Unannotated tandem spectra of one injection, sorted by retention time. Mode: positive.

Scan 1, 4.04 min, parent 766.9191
| peak_mz | Abundance |
| :-: | :-: |
| 199.1075 | 409 |
| 230.1149 | 223 |
| 245.1244 | 233 |
| 344.1840 | 999 |
| 409.1937 | 271 |
| 455.2606 | 198 |
| 508.2753 | 353 |
| 583.3185 | 421 |
| 584.3277 | 268 |
| 607.3497 | 763 |

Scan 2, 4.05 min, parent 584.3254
| peak_mz | Abundance |
| :-: | :-: |
| 217.1343 | 742 |
| 227.0999 | 464 |
| 230.1096 | 999 |
| 231.1213 | 810 |
| 244.1303 | 453 |
| 245.1116 | 403 |
| 344.1776 | 845 |
| 360.1859 | 396 |
| 361.1901 | 460 |
| 455.2712 | 418 |

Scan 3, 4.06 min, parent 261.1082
| peak_mz | Abundance |
| :-: | :-: |
| 88.0264 | 43 |
| 120.0757 | 89 |
| 160.0472 | 63 |
| 170.0995 | 133 |
| 259.1501 | 100 |
| 261.1066 | 999 |

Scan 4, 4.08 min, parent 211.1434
| peak_mz | Abundance |
| :-: | :-: |
| 105.0249 | 96 |
| 131.8868 | 61 |
| 149.0489 | 96 |
| 150.0902 | 61 |
| 166.1218 | 55 |
| 179.0767 | 76 |
| 183.0815 | 82 |
| 183.1489 | 157 |
| 211.1404 | 999 |

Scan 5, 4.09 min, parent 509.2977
| peak_mz | Abundance |
| :-: | :-: |
| 116.0716 | 276 |
| 229.1496 | 188 |
| 281.1481 | 999 |
| 282.1311 | 178 |
| 326.2018 | 209 |
| 327.2031 | 107 |
| 394.2357 | 799 |
| 395.2277 | 159 |
| 490.2506 | 105 |
| 509.2907 | 194 |

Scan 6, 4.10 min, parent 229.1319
| peak_mz | Abundance |
| :-: | :-: |
| 133.0784 | 38 |
| 159.0888 | 121 |
| 183.1052 | 30 |
| 183.1675 | 33 |
| 184.0898 | 32 |
| 184.1331 | 32 |
| 184.1482 | 47 |
| 211.1061 | 74 |
| 212.1152 | 55 |
| 229.1301 | 999 |

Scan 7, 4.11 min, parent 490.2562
| peak_mz | Abundance |
| :-: | :-: |
| 116.0692 | 100 |
| 178.0943 | 53 |
| 213.1244 | 47 |
| 229.1539 | 999 |
| 230.1532 | 68 |
| 235.1117 | 51 |
| 296.1868 | 59 |
| 327.1627 | 61 |
| 359.1520 | 221 |
| 490.2539 | 68 |

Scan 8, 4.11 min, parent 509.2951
| peak_mz | Abundance |
| :-: | :-: |
| 86.0988 | 192 |
| 116.0720 | 567 |
| 215.1390 | 362 |
| 226.1335 | 179 |
| 229.1550 | 373 |
| 269.1256 | 250 |
| 281.1440 | 999 |
| 394.2320 | 514 |
| 395.2345 | 306 |
| 509.2926 | 285 |

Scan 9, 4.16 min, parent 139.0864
| peak_mz | Abundance |
| :-: | :-: |
| 109.0789 | 146 |
| 121.0747 | 263 |
| 122.0844 | 103 |
| 139.0885 | 999 |

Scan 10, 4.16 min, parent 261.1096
| peak_mz | Abundance |
| :-: | :-: |
| 185.1598 | 892 |
| 203.1003 | 630 |
| 214.1247 | 446 |
| 229.0344 | 584 |
| 243.1590 | 999 |

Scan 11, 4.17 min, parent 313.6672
| peak_mz | Abundance |
| :-: | :-: |
| 116.0723 | 234 |
| 178.0629 | 117 |
| 183.1352 | 170 |
| 205.0765 | 117 |
| 206.0548 | 81 |
| 252.2346 | 89 |
| 255.0675 | 79 |
| 273.1298 | 999 |
| 274.1248 | 105 |
| 301.1263 | 436 |

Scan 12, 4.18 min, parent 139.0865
| peak_mz | Abundance |
| :-: | :-: |
| 108.9953 | 76 |
| 109.0761 | 55 |
| 121.0775 | 199 |
| 122.0792 | 37 |
| 139.0842 | 999 |

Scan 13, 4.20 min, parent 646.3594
| peak_mz | Abundance |
| :-: | :-: |
| 227.1376 | 72 |
| 229.1584 | 114 |
| 259.1816 | 131 |
| 263.1384 | 221 |
| 264.1418 | 124 |
| 287.1743 | 189 |
| 326.2043 | 66 |
| 360.1919 | 999 |
| 361.1952 | 279 |
| 646.3517 | 216 |

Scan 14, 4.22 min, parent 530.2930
| peak_mz | Abundance |
| :-: | :-: |
| 215.1444 | 285 |
| 229.1528 | 779 |
| 244.1317 | 204 |
| 249.1468 | 213 |
| 299.1247 | 204 |
| 308.2088 | 266 |
| 376.2282 | 198 |
| 380.1570 | 207 |
| 527.2918 | 257 |
| 530.2922 | 999 |

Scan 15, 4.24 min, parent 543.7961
| peak_mz | Abundance |
| :-: | :-: |
| 116.0604 | 388 |
| 214.1901 | 291 |
| 215.1281 | 295 |
| 229.1537 | 999 |
| 233.1366 | 507 |
| 245.1099 | 302 |
| 261.1353 | 439 |
| 262.1197 | 280 |
| 279.1369 | 424 |
| 392.1856 | 284 |

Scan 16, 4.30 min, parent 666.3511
| peak_mz | Abundance |
| :-: | :-: |
| 180.1067 | 402 |
| 229.1587 | 885 |
| 245.1097 | 494 |
| 251.1714 | 999 |
| 279.1734 | 512 |
| 307.1671 | 439 |
| 326.2094 | 388 |
| 344.1498 | 318 |
| 664.3312 | 340 |
| 666.3422 | 651 |

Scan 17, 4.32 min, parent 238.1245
| peak_mz | Abundance |
| :-: | :-: |
| 105.0308 | 140 |
| 117.0929 | 40 |
| 181.0849 | 86 |
| 197.1341 | 90 |
| 204.0845 | 86 |
| 221.1118 | 66 |
| 238.1263 | 999 |

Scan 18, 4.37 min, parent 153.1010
| peak_mz | Abundance |
| :-: | :-: |
| 135.0408 | 108 |
| 153.1023 | 999 |

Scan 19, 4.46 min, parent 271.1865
| peak_mz | Abundance |
| :-: | :-: |
| 118.9902 | 116 |
| 201.0565 | 53 |
| 211.1386 | 107 |
| 253.1031 | 75 |
| 269.1338 | 55 |
| 271.1881 | 999 |

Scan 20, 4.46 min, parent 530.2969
| peak_mz | Abundance |
| :-: | :-: |
| 113.0721 | 257 |
| 159.0902 | 249 |
| 207.1191 | 233 |
| 229.1578 | 919 |
| 244.1371 | 381 |
| 306.9817 | 233 |
| 339.1046 | 281 |
| 409.1942 | 233 |
| 528.2061 | 309 |
| 530.2998 | 999 |

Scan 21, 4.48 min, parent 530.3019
| peak_mz | Abundance |
| :-: | :-: |
| 116.0695 | 182 |
| 189.1099 | 201 |
| 214.1005 | 168 |
| 229.1530 | 999 |
| 230.1551 | 234 |
| 241.0010 | 165 |
| 413.2218 | 176 |
| 418.1949 | 151 |
| 425.1524 | 193 |
| 530.2993 | 892 |

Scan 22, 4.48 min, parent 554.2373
| peak_mz | Abundance |
| :-: | :-: |
| 148.0744 | 242 |
| 212.1008 | 239 |
| 229.1282 | 295 |
| 229.1565 | 314 |
| 230.1132 | 403 |
| 264.1084 | 999 |
| 264.1420 | 303 |
| 265.1143 | 255 |
| 292.0972 | 483 |
| 360.1893 | 610 |

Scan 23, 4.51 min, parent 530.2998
| peak_mz | Abundance |
| :-: | :-: |
| 98.9775 | 222 |
| 199.1540 | 218 |
| 201.1185 | 337 |
| 229.1523 | 999 |
| 238.1023 | 233 |
| 270.9964 | 278 |
| 284.1444 | 255 |
| 458.2344 | 218 |
| 527.2261 | 255 |
| 530.2977 | 633 |

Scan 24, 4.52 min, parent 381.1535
| peak_mz | Abundance |
| :-: | :-: |
| 105.0348 | 484 |
| 146.0861 | 86 |
| 163.0621 | 96 |
| 194.1484 | 96 |
| 197.1075 | 128 |
| 237.1925 | 84 |
| 294.1418 | 84 |
| 299.0837 | 89 |
| 331.1733 | 90 |
| 381.1531 | 999 |

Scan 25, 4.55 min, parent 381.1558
| peak_mz | Abundance |
| :-: | :-: |
| 105.0306 | 197 |
| 106.0362 | 316 |
| 147.0705 | 213 |
| 178.0567 | 166 |
| 186.1033 | 232 |
| 206.0585 | 213 |
| 217.1335 | 182 |
| 268.0653 | 185 |
| 273.1300 | 999 |
| 274.1395 | 288 |

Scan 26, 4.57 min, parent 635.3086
| peak_mz | Abundance |
| :-: | :-: |
| 116.0725 | 125 |
| 233.1249 | 271 |
| 234.1372 | 92 |
| 261.1248 | 101 |
| 357.1826 | 999 |
| 358.1814 | 159 |
| 376.1970 | 148 |
| 492.2588 | 113 |
| 520.2404 | 430 |
| 521.2416 | 281 |

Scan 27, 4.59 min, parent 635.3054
| peak_mz | Abundance |
| :-: | :-: |
| 116.0712 | 226 |
| 229.1610 | 89 |
| 233.1221 | 134 |
| 261.1277 | 206 |
| 357.1808 | 999 |
| 358.1826 | 119 |
| 376.1918 | 264 |
| 520.2396 | 784 |
| 521.2519 | 256 |
| 635.3076 | 586 |

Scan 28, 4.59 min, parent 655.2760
| peak_mz | Abundance |
| :-: | :-: |
| 183.1534 | 84 |
| 244.1257 | 133 |
| 245.1385 | 121 |
| 397.1693 | 94 |
| 537.2400 | 121 |
| 595.2419 | 67 |
| 596.1535 | 86 |
| 596.2593 | 72 |
| 653.4207 | 59 |
| 655.2736 | 999 |

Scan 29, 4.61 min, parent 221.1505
| peak_mz | Abundance |
| :-: | :-: |
| 141.0070 | 151 |
| 221.1541 | 999 |

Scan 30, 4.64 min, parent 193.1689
| peak_mz | Abundance |
| :-: | :-: |
| 106.0771 | 55 |
| 137.1065 | 143 |
| 175.0847 | 56 |
| 193.1658 | 999 |

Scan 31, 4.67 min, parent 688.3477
| peak_mz | Abundance |
| :-: | :-: |
| 116.0700 | 255 |
| 183.1408 | 240 |
| 222.0631 | 341 |
| 268.0730 | 424 |
| 326.2063 | 999 |
| 335.1461 | 779 |
| 336.1516 | 658 |
| 363.1412 | 519 |
| 573.2910 | 495 |
| 648.3585 | 231 |

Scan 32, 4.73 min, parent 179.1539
| peak_mz | Abundance |
| :-: | :-: |
| 123.0920 | 70 |
| 179.1532 | 999 |

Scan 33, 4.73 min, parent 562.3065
| peak_mz | Abundance |
| :-: | :-: |
| 116.0740 | 432 |
| 118.0776 | 449 |
| 217.1324 | 349 |
| 218.1362 | 331 |
| 245.1125 | 331 |
| 270.0805 | 349 |
| 295.1596 | 615 |
| 296.1844 | 314 |
| 342.1936 | 314 |
| 344.1788 | 999 |

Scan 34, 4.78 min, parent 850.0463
| peak_mz | Abundance |
| :-: | :-: |
| 184.1584 | 63 |
| 319.9313 | 64 |
| 553.0131 | 58 |
| 583.9650 | 73 |
| 675.9822 | 100 |
| 788.3165 | 60 |
| 807.8873 | 131 |
| 807.9954 | 999 |
| 809.0077 | 105 |
| 850.0472 | 308 |

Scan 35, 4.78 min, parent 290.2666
| peak_mz | Abundance |
| :-: | :-: |
| 82.0219 | 249 |
| 100.1239 | 227 |
| 116.0725 | 234 |
| 191.9857 | 172 |
| 222.0835 | 220 |
| 223.1596 | 256 |
| 229.0803 | 172 |
| 251.1569 | 201 |
| 271.0495 | 194 |
| 290.2679 | 999 |

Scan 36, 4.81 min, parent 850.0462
| peak_mz | Abundance |
| :-: | :-: |
| 234.9695 | 120 |
| 256.1263 | 117 |
| 366.9947 | 120 |
| 543.9729 | 125 |
| 655.9635 | 125 |
| 675.9824 | 416 |
| 807.9995 | 999 |
| 808.9984 | 241 |
| 809.9974 | 147 |
| 850.0430 | 618 |

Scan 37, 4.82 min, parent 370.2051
| peak_mz | Abundance |
| :-: | :-: |
| 79.9805 | 163 |
| 141.0295 | 184 |
| 148.0715 | 163 |
| 183.1430 | 133 |
| 206.0747 | 184 |
| 211.1411 | 301 |
| 229.1520 | 999 |
| 273.1097 | 145 |
| 273.1362 | 629 |
| 301.1313 | 367 |

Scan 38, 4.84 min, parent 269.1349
| peak_mz | Abundance |
| :-: | :-: |
| 95.0845 | 88 |
| 116.0798 | 40 |
| 120.0768 | 56 |
| 211.1508 | 60 |
| 211.1637 | 61 |
| 235.1732 | 53 |
| 237.0563 | 42 |
| 246.9803 | 36 |
| 265.0674 | 37 |
| 269.1357 | 999 |

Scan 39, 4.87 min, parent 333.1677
| peak_mz | Abundance |
| :-: | :-: |
| 86.0966 | 160 |
| 130.0808 | 152 |
| 167.0770 | 189 |
| 201.1169 | 166 |
| 212.1064 | 228 |
| 220.1124 | 248 |
| 234.1388 | 127 |
| 255.1939 | 169 |
| 304.9457 | 138 |
| 333.1674 | 999 |

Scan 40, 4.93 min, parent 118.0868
| peak_mz | Abundance |
| :-: | :-: |
| 116.0006 | 128 |
| 118.0840 | 999 |

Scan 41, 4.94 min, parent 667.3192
| peak_mz | Abundance |
| :-: | :-: |
| 167.0574 | 47 |
| 185.0643 | 26 |
| 186.0796 | 28 |
| 213.0634 | 44 |
| 214.0696 | 40 |
| 264.1116 | 482 |
| 265.1163 | 129 |
| 292.1078 | 999 |
| 293.0618 | 38 |
| 293.1100 | 127 |

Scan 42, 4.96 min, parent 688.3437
| peak_mz | Abundance |
| :-: | :-: |
| 183.1469 | 179 |
| 211.1461 | 428 |
| 268.0703 | 443 |
| 326.2050 | 999 |
| 327.2078 | 260 |
| 335.1482 | 703 |
| 363.1477 | 451 |
| 460.1981 | 180 |
| 573.2809 | 387 |
| 688.3422 | 177 |

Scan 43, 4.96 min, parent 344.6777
| peak_mz | Abundance |
| :-: | :-: |
| 116.0722 | 999 |
| 183.1473 | 140 |
| 229.1479 | 128 |
| 251.0739 | 111 |
| 265.1069 | 119 |
| 268.0714 | 306 |
| 269.0725 | 128 |
| 335.1151 | 304 |
| 335.1496 | 553 |
| 336.1479 | 132 |

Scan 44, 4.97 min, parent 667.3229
| peak_mz | Abundance |
| :-: | :-: |
| 162.9632 | 178 |
| 186.1154 | 230 |
| 210.1288 | 168 |
| 217.1303 | 168 |
| 264.1116 | 336 |
| 292.1046 | 999 |
| 318.0052 | 171 |
| 327.1799 | 200 |
| 360.1857 | 301 |
| 473.2722 | 191 |

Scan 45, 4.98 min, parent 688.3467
| peak_mz | Abundance |
| :-: | :-: |
| 183.1442 | 236 |
| 211.1381 | 576 |
| 250.0560 | 698 |
| 268.0708 | 348 |
| 326.2044 | 999 |
| 335.1414 | 388 |
| 360.1902 | 255 |
| 363.1392 | 673 |
| 573.2842 | 353 |
| 688.3508 | 399 |

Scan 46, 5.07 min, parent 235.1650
| peak_mz | Abundance |
| :-: | :-: |
| 102.0531 | 136 |
| 110.1092 | 206 |
| 162.0941 | 195 |
| 189.1592 | 53 |
| 235.1626 | 999 |

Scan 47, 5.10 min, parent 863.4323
| peak_mz | Abundance |
| :-: | :-: |
| 205.0938 | 800 |
| 231.0741 | 434 |
| 233.0685 | 245 |
| 302.1196 | 261 |
| 333.1943 | 999 |
| 334.1971 | 605 |
| 417.1511 | 611 |
| 531.2314 | 214 |
| 629.3059 | 320 |
| 708.3401 | 279 |

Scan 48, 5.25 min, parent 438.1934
| peak_mz | Abundance |
| :-: | :-: |
| 95.0851 | 176 |
| 197.1330 | 131 |
| 198.1290 | 166 |
| 211.1406 | 134 |
| 249.1823 | 113 |
| 265.0141 | 127 |
| 301.9667 | 95 |
| 303.1093 | 113 |
| 359.1800 | 155 |
| 438.1985 | 999 |

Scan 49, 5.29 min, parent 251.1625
| peak_mz | Abundance |
| :-: | :-: |
| 82.9429 | 999 |
| 211.1439 | 520 |
| 215.1798 | 647 |
| 229.0140 | 788 |
| 233.1542 | 985 |
| 235.1311 | 577 |
| 235.1926 | 394 |
| 249.1187 | 760 |

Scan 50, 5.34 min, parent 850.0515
| peak_mz | Abundance |
| :-: | :-: |
| 247.9315 | 68 |
| 319.9267 | 78 |
| 437.2051 | 66 |
| 452.9225 | 108 |
| 543.9620 | 94 |
| 563.9770 | 65 |
| 635.9810 | 69 |
| 675.9894 | 93 |
| 808.0010 | 999 |
| 808.9907 | 192 |

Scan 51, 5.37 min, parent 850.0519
| peak_mz | Abundance |
| :-: | :-: |
| 432.9502 | 111 |
| 452.9547 | 134 |
| 563.9699 | 126 |
| 655.9668 | 126 |
| 675.9294 | 110 |
| 675.9861 | 344 |
| 807.9299 | 225 |
| 807.9943 | 999 |
| 809.0158 | 385 |
| 850.0422 | 326 |

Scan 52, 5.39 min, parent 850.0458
| peak_mz | Abundance |
| :-: | :-: |
| 299.9236 | 121 |
| 317.9337 | 71 |
| 386.8868 | 84 |
| 411.9501 | 82 |
| 543.9423 | 87 |
| 675.9579 | 170 |
| 692.2236 | 78 |
| 808.0059 | 999 |
| 809.0016 | 241 |
| 850.0527 | 302 |

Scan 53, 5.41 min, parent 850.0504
| peak_mz | Abundance |
| :-: | :-: |
| 244.1329 | 126 |
| 245.9399 | 126 |
| 256.9693 | 131 |
| 675.9780 | 214 |
| 695.9840 | 130 |
| 807.8518 | 140 |
| 807.9872 | 999 |
| 808.9987 | 330 |
| 810.0020 | 128 |
| 850.0402 | 739 |

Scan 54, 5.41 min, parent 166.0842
| peak_mz | Abundance |
| :-: | :-: |
| 84.9593 | 999 |
| 120.0868 | 688 |
| 120.9824 | 466 |
| 143.9936 | 533 |
| 162.0059 | 633 |

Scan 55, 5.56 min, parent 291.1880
| peak_mz | Abundance |
| :-: | :-: |
| 80.9471 | 555 |
| 167.1054 | 846 |
| 191.0882 | 694 |
| 203.1138 | 291 |
| 231.0255 | 624 |
| 275.1334 | 999 |
| 275.2586 | 375 |
| 289.1626 | 666 |

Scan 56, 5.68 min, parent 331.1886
| peak_mz | Abundance |
| :-: | :-: |
| 120.9680 | 95 |
| 194.9297 | 75 |
| 201.0890 | 77 |
| 201.1236 | 60 |
| 233.1203 | 114 |
| 276.1624 | 75 |
| 303.1246 | 69 |
| 325.0799 | 62 |
| 326.8866 | 108 |
| 331.1879 | 999 |

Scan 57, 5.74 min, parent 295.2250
| peak_mz | Abundance |
| :-: | :-: |
| 121.0669 | 124 |
| 164.9290 | 117 |
| 165.0556 | 382 |
| 221.1090 | 999 |
| 222.1150 | 141 |
| 277.1063 | 134 |
| 277.1789 | 442 |
| 277.9849 | 167 |
| 278.1661 | 172 |
| 295.2234 | 521 |

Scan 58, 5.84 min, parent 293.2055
| peak_mz | Abundance |
| :-: | :-: |
| 114.0990 | 615 |
| 173.1552 | 749 |
| 255.1749 | 538 |
| 271.0616 | 692 |
| 276.1912 | 923 |
| 291.1788 | 999 |
| 291.2056 | 615 |

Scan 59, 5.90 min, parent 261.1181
| peak_mz | Abundance |
| :-: | :-: |
| 116.0715 | 116 |
| 161.0965 | 165 |
| 219.1106 | 165 |
| 234.1210 | 133 |
| 242.0439 | 128 |
| 245.1029 | 51 |
| 261.1153 | 999 |

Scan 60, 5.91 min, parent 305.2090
| peak_mz | Abundance |
| :-: | :-: |
| 111.0444 | 107 |
| 194.9321 | 94 |
| 239.9661 | 94 |
| 273.1411 | 160 |
| 303.2589 | 81 |
| 305.2104 | 999 |

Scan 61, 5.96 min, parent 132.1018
| peak_mz | Abundance |
| :-: | :-: |
| 86.0767 | 134 |
| 86.0926 | 278 |
| 87.0995 | 67 |
| 132.0992 | 999 |

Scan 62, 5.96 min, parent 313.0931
| peak_mz | Abundance |
| :-: | :-: |
| 133.1056 | 195 |
| 230.1449 | 96 |
| 237.0774 | 129 |
| 247.0457 | 134 |
| 259.1999 | 137 |
| 266.0780 | 214 |
| 289.1865 | 142 |
| 294.0616 | 112 |
| 295.0938 | 212 |
| 313.0925 | 999 |

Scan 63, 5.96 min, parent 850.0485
| peak_mz | Abundance |
| :-: | :-: |
| 227.9272 | 86 |
| 353.1945 | 90 |
| 431.9466 | 175 |
| 508.1148 | 88 |
| 565.9488 | 88 |
| 655.9711 | 88 |
| 675.9640 | 160 |
| 807.9999 | 999 |
| 809.0106 | 163 |
| 850.0403 | 404 |

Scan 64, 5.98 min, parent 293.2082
| peak_mz | Abundance |
| :-: | :-: |
| 82.9447 | 657 |
| 120.0763 | 999 |
| 197.1271 | 753 |
| 211.9438 | 890 |
| 227.0202 | 575 |
| 238.2216 | 739 |
| 257.2254 | 616 |
| 291.1594 | 698 |

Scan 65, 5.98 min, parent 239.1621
| peak_mz | Abundance |
| :-: | :-: |
| 141.1564 | 62 |
| 160.8773 | 111 |
| 164.0797 | 70 |
| 181.1313 | 87 |
| 192.1030 | 111 |
| 198.1307 | 95 |
| 212.1677 | 72 |
| 215.9329 | 87 |
| 237.1592 | 95 |
| 239.1637 | 999 |

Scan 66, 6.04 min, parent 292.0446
| peak_mz | Abundance |
| :-: | :-: |
| 179.1179 | 176 |
| 233.9960 | 238 |
| 244.0094 | 148 |
| 244.0426 | 204 |
| 251.0970 | 148 |
| 260.0217 | 258 |
| 273.2209 | 216 |
| 277.0312 | 590 |
| 279.0008 | 233 |
| 292.0470 | 999 |

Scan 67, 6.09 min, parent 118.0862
| peak_mz | Abundance |
| :-: | :-: |
| 118.0881 | 999 |

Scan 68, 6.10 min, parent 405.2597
| peak_mz | Abundance |
| :-: | :-: |
| 197.1304 | 64 |
| 230.9097 | 89 |
| 230.9293 | 54 |
| 233.1717 | 130 |
| 315.0962 | 172 |
| 323.1117 | 207 |
| 338.1705 | 105 |
| 359.2411 | 99 |
| 403.2322 | 102 |
| 405.2636 | 999 |

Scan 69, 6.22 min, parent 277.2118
| peak_mz | Abundance |
| :-: | :-: |
| 163.0790 | 50 |
| 211.1007 | 66 |
| 229.9864 | 114 |
| 230.0237 | 85 |
| 277.2134 | 999 |

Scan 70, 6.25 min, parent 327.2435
| peak_mz | Abundance |
| :-: | :-: |
| 111.0723 | 314 |
| 168.0631 | 320 |
| 242.1231 | 320 |
| 244.1253 | 320 |
| 267.1603 | 365 |
| 271.1811 | 999 |
| 272.1682 | 339 |
| 311.2268 | 532 |
| 325.0308 | 423 |
| 325.1625 | 339 |

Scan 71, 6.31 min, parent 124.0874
| peak_mz | Abundance |
| :-: | :-: |
| 107.0636 | 245 |
| 124.0870 | 999 |

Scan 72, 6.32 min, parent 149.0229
| peak_mz | Abundance |
| :-: | :-: |
| 87.3974 | 154 |
| 121.0328 | 151 |
| 149.0253 | 999 |

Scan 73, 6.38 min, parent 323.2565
| peak_mz | Abundance |
| :-: | :-: |
| 214.9929 | 126 |
| 245.2340 | 69 |
| 295.8602 | 98 |
| 321.2029 | 370 |
| 321.2357 | 181 |
| 323.2525 | 999 |

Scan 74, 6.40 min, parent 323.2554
| peak_mz | Abundance |
| :-: | :-: |
| 115.0759 | 578 |
| 199.0831 | 802 |
| 217.1613 | 775 |
| 247.2554 | 999 |
| 283.8779 | 224 |
| 299.0796 | 302 |
| 321.2588 | 513 |

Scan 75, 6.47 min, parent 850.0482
| peak_mz | Abundance |
| :-: | :-: |
| 227.9089 | 127 |
| 227.9300 | 299 |
| 299.9341 | 140 |
| 319.9234 | 207 |
| 411.9518 | 155 |
| 543.9696 | 165 |
| 563.9606 | 184 |
| 675.9656 | 186 |
| 807.8863 | 203 |
| 808.0004 | 999 |

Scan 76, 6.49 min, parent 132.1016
| peak_mz | Abundance |
| :-: | :-: |
| 86.0992 | 260 |
| 87.0254 | 82 |
| 132.1035 | 999 |

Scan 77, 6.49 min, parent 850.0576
| peak_mz | Abundance |
| :-: | :-: |
| 228.8751 | 135 |
| 299.9341 | 146 |
| 441.0158 | 125 |
| 523.9723 | 188 |
| 544.0040 | 127 |
| 675.9761 | 216 |
| 807.8446 | 119 |
| 807.9926 | 999 |
| 809.0147 | 253 |
| 850.0607 | 639 |

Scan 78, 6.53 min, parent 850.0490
| peak_mz | Abundance |
| :-: | :-: |
| 256.9655 | 107 |
| 276.9922 | 135 |
| 280.9298 | 127 |
| 297.9322 | 111 |
| 348.9670 | 153 |
| 401.9523 | 111 |
| 563.9583 | 116 |
| 693.9678 | 151 |
| 808.0110 | 999 |
| 809.0087 | 149 |

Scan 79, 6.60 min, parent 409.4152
| peak_mz | Abundance |
| :-: | :-: |
| 123.1186 | 231 |
| 252.2595 | 184 |
| 261.1166 | 111 |
| 295.1927 | 184 |
| 298.2237 | 194 |
| 328.7869 | 127 |
| 345.2309 | 114 |
| 392.3795 | 355 |
| 407.1132 | 124 |
| 409.4137 | 999 |

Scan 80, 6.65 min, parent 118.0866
| peak_mz | Abundance |
| :-: | :-: |
| 117.9624 | 129 |
| 118.0850 | 999 |
| 118.1193 | 138 |
| 118.1958 | 33 |

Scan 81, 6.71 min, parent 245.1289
| peak_mz | Abundance |
| :-: | :-: |
| 124.0901 | 220 |
| 245.1273 | 999 |

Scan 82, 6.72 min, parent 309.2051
| peak_mz | Abundance |
| :-: | :-: |
| 253.2119 | 161 |
| 270.2764 | 128 |
| 278.2249 | 141 |
| 307.1593 | 172 |
| 307.1749 | 151 |
| 309.2057 | 999 |

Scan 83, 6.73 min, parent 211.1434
| peak_mz | Abundance |
| :-: | :-: |
| 183.1498 | 105 |
| 211.1429 | 999 |

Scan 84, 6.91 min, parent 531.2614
| peak_mz | Abundance |
| :-: | :-: |
| 216.0219 | 250 |
| 261.0673 | 210 |
| 356.3232 | 174 |
| 375.1426 | 410 |
| 375.1697 | 232 |
| 431.2351 | 161 |
| 487.2858 | 357 |
| 488.3229 | 210 |
| 528.2312 | 183 |
| 531.2635 | 999 |

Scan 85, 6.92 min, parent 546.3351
| peak_mz | Abundance |
| :-: | :-: |
| 263.0433 | 999 |
| 282.0546 | 154 |
| 319.1116 | 513 |
| 375.1717 | 862 |
| 376.1815 | 180 |
| 431.2343 | 688 |
| 432.2238 | 232 |
| 487.2982 | 871 |
| 488.3028 | 248 |
| 509.2710 | 152 |

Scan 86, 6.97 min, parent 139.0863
| peak_mz | Abundance |
| :-: | :-: |
| 82.9448 | 137 |
| 120.0455 | 167 |
| 139.0889 | 999 |

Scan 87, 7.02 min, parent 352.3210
| peak_mz | Abundance |
| :-: | :-: |
| 91.0549 | 235 |
| 101.0416 | 225 |
| 142.9473 | 211 |
| 222.0494 | 235 |
| 227.0950 | 188 |
| 237.0198 | 211 |
| 249.2072 | 192 |
| 332.3177 | 483 |
| 335.2862 | 380 |
| 352.3157 | 999 |

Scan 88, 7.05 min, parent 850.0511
| peak_mz | Abundance |
| :-: | :-: |
| 192.0240 | 66 |
| 245.9379 | 102 |
| 297.9384 | 58 |
| 328.9643 | 63 |
| 452.3111 | 74 |
| 675.9843 | 67 |
| 693.9903 | 65 |
| 807.9951 | 999 |
| 808.9741 | 225 |
| 850.0402 | 332 |

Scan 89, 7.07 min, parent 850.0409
| peak_mz | Abundance |
| :-: | :-: |
| 186.9006 | 131 |
| 451.9563 | 202 |
| 543.9487 | 231 |
| 563.9604 | 180 |
| 675.9941 | 180 |
| 676.9813 | 139 |
| 747.4471 | 134 |
| 807.9857 | 999 |
| 808.9802 | 156 |
| 850.0338 | 979 |

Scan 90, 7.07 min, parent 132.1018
| peak_mz | Abundance |
| :-: | :-: |
| 86.0814 | 264 |
| 86.0993 | 999 |
| 102.9500 | 128 |

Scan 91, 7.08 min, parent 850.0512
| peak_mz | Abundance |
| :-: | :-: |
| 299.9416 | 317 |
| 319.9172 | 205 |
| 339.9252 | 235 |
| 359.9564 | 170 |
| 471.9291 | 205 |
| 563.9624 | 235 |
| 675.9612 | 157 |
| 807.9843 | 999 |
| 808.9952 | 282 |
| 850.0544 | 352 |

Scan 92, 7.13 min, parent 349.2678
| peak_mz | Abundance |
| :-: | :-: |
| 109.0852 | 125 |
| 239.2019 | 81 |
| 313.2706 | 251 |
| 331.1727 | 51 |
| 334.2987 | 98 |
| 349.2644 | 999 |

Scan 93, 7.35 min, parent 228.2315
| peak_mz | Abundance |
| :-: | :-: |
| 113.0719 | 92 |
| 181.0852 | 72 |
| 181.0986 | 68 |
| 183.1063 | 89 |
| 228.2281 | 999 |

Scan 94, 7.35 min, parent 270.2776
| peak_mz | Abundance |
| :-: | :-: |
| 158.1588 | 634 |
| 228.2287 | 999 |
| 254.1780 | 500 |

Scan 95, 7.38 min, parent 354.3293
| peak_mz | Abundance |
| :-: | :-: |
| 95.0840 | 322 |
| 175.1153 | 255 |
| 178.1501 | 230 |
| 228.2013 | 354 |
| 319.3018 | 999 |
| 331.3062 | 871 |
| 332.3015 | 246 |
| 333.3199 | 236 |
| 337.3250 | 440 |
| 354.3252 | 862 |

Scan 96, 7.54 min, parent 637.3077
| peak_mz | Abundance |
| :-: | :-: |
| 227.0663 | 163 |
| 247.0352 | 198 |
| 291.0948 | 185 |
| 337.0265 | 646 |
| 393.0849 | 380 |
| 394.0945 | 170 |
| 507.8858 | 163 |
| 581.2415 | 481 |
| 582.2470 | 233 |
| 637.3051 | 999 |

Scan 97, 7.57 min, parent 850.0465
| peak_mz | Abundance |
| :-: | :-: |
| 178.8724 | 131 |
| 245.9381 | 145 |
| 248.9208 | 145 |
| 431.9471 | 145 |
| 451.9597 | 182 |
| 572.0380 | 142 |
| 675.9700 | 136 |
| 695.9855 | 169 |
| 808.0135 | 999 |
| 808.9960 | 347 |

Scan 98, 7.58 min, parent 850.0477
| peak_mz | Abundance |
| :-: | :-: |
| 299.9256 | 207 |
| 339.8655 | 197 |
| 465.3448 | 182 |
| 523.9436 | 179 |
| 676.9854 | 323 |
| 807.8995 | 216 |
| 807.9996 | 999 |
| 809.0033 | 263 |
| 810.0784 | 285 |
| 850.0594 | 454 |

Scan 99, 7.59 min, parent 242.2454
| peak_mz | Abundance |
| :-: | :-: |
| 223.1538 | 79 |
| 242.2452 | 999 |

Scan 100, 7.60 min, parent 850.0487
| peak_mz | Abundance |
| :-: | :-: |
| 277.9547 | 144 |
| 340.7740 | 102 |
| 347.9595 | 96 |
| 412.9301 | 114 |
| 460.9846 | 100 |
| 563.9677 | 197 |
| 807.8379 | 112 |
| 808.0165 | 999 |
| 809.0040 | 257 |
| 850.0551 | 488 |

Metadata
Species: Staphylococcus capitis
Mass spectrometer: maXis
Preparation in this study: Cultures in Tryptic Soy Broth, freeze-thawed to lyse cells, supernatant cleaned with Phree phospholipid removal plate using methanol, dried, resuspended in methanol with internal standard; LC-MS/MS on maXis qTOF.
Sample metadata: extract: methanol; setting: healthy human skin isolate; medium: Tryptic Soy Broth; material: bacterial culture supernatant extract
Data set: Staphylococcus healthy skin isolates
Accession: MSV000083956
